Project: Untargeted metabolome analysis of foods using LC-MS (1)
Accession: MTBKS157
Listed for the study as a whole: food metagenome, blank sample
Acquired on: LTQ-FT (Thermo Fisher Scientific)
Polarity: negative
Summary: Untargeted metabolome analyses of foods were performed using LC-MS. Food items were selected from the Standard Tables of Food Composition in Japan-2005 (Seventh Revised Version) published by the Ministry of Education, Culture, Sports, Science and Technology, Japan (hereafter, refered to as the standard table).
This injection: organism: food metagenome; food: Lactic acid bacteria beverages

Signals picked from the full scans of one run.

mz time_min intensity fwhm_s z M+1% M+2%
613.758 36.54 3.9e3 19 - - -
743.371 36.54 3.8e3 11 2 92 -
613.769 36.57 9.5e3 21 - - -
690.487 36.57 8.7e3 27 - - -
789.140 36.57 5.4e3 17 - - -
690.302 36.57 4.0e3 24 - - -
394.571 36.57 3.7e3 14 - - -
1166.068 36.61 2.1e4 18 2 144 -
1155.520 36.61 1.5e4 11 1 41 14
432.152 36.61 9.7e3 21 1 27 -
613.778 36.61 6.1e3 17 - - -
1267.658 36.61 6.0e3 14 1 48 -
594.204 36.61 5.5e3 16 - - -
1202.088 36.61 4.4e3 16 - - -
781.351 36.65 1.4e4 11 2 69 -
505.183 36.65 5.3e3 11 - - -
424.918 36.65 4.9e3 24 - - -
1078.518 36.65 4.5e3 11 - - -
460.329 36.65 3.8e3 19 - - -
1033.454 36.69 1.7e4 23 1 54 20
777.853 36.69 1.5e4 12 2 57 -
995.430 36.69 1.5e4 12 1 52 16
199.107 36.69 1.4e4 9 - - -
1019.466 36.69 1.2e4 17 1 49 17
562.956 36.69 1.2e4 28 - - -
690.535 36.69 1.2e4 12 - - -
967.432 36.69 1.1e4 31 - - -
613.813 36.69 9.7e3 14 - - -
561.198 36.69 9.2e3 28 - - -
482.245 36.69 7.3e3 17 2 54 -
986.461 36.69 7.3e3 17 1 57 -
1125.886 36.69 7.1e3 22 - - -
675.755 36.69 6.8e3 31 - - -
847.077 36.69 6.4e3 28 - - -
518.840 36.69 6.3e3 28 - - -
846.080 36.69 6.1e3 26 - - -
839.169 36.69 5.8e3 28 - - -
424.944 36.69 5.5e3 13 - - -
483.075 36.69 5.2e3 26 - - -
482.104 36.69 4.6e3 28 - - -
520.718 36.69 4.3e3 31 - - -
564.724 36.69 4.3e3 28 - - -
518.092 36.69 3.9e3 28 - - -
450.508 36.69 3.8e3 21 - - -
323.098 36.69 3.7e3 76 - - -
424.954 36.69 3.7e3 17 - - -
439.736 36.69 3.7e3 14 - - -
1017.490 36.73 2.7e4 17 1 43 12
991.470 36.73 2.5e4 17 1 50 12
179.056 36.73 2.1e4 326 - - -
1033.459 36.73 1.4e4 19 1 65 24
843.104 36.73 1.4e4 28 - - -
964.836 36.73 1.3e4 28 - - -
613.788 36.73 1.3e4 17 - - -
519.215 36.73 1.2e4 31 1 33 -
750.211 36.73 1.2e4 28 - - -
962.254 36.73 1.2e4 31 - - -
1093.485 36.73 1.2e4 17 1 50 -
612.650 36.73 1.1e4 28 - - -
516.975 36.73 1.1e4 31 - - -
789.159 36.73 1.0e4 22 - - -
1048.418 36.73 1.0e4 19 - - -
1120.623 36.73 9.6e3 22 - - -
748.649 36.73 9.4e3 28 - - -
1016.481 36.73 9.4e3 21 - - -
747.093 36.73 9.2e3 31 - - -
677.028 36.73 9.1e3 26 - - -
587.282 36.73 9.1e3 17 2 73 -
959.686 36.73 9.0e3 31 - - -
1124.126 36.73 8.7e3 33 - - -
552.410 36.73 8.2e3 17 - - -
1127.652 36.73 8.0e3 22 - - -
481.136 36.73 7.5e3 31 - - -
673.225 36.73 7.4e3 31 - - -
1122.373 36.73 6.9e3 26 - - -
518.466 36.73 6.9e3 28 - - -
199.308 36.73 6.5e3 15 - - -
394.581 36.73 6.4e3 12 - - -
1234.726 36.73 6.4e3 10 1 71 -
424.933 36.73 6.3e3 21 - - -
758.821 36.73 6.3e3 14 2 87 -
925.349 36.73 5.9e3 12 - - -
613.696 36.73 5.6e3 33 - - -
966.132 36.73 5.5e3 26 - - -
845.086 36.73 5.4e3 26 - - -
998.482 36.73 5.3e3 10 - - -
460.344 36.73 5.3e3 22 - - -
674.488 36.73 5.1e3 26 - - -
615.797 36.73 4.9e3 28 - - -
1104.805 36.73 4.9e3 15 - - -
994.503 36.73 4.8e3 10 - - -
926.487 36.73 4.5e3 15 - - -
502.193 36.73 4.3e3 21 - - -
479.852 36.73 4.3e3 28 - - -
671.967 36.73 4.3e3 28 - - -
751.779 36.73 4.2e3 31 - - -
559.452 36.73 4.2e3 28 - - -
519.590 36.73 4.0e3 26 2 68 -
789.838 36.73 4.0e3 29 - - -
1004.769 36.73 3.9e3 15 - - -
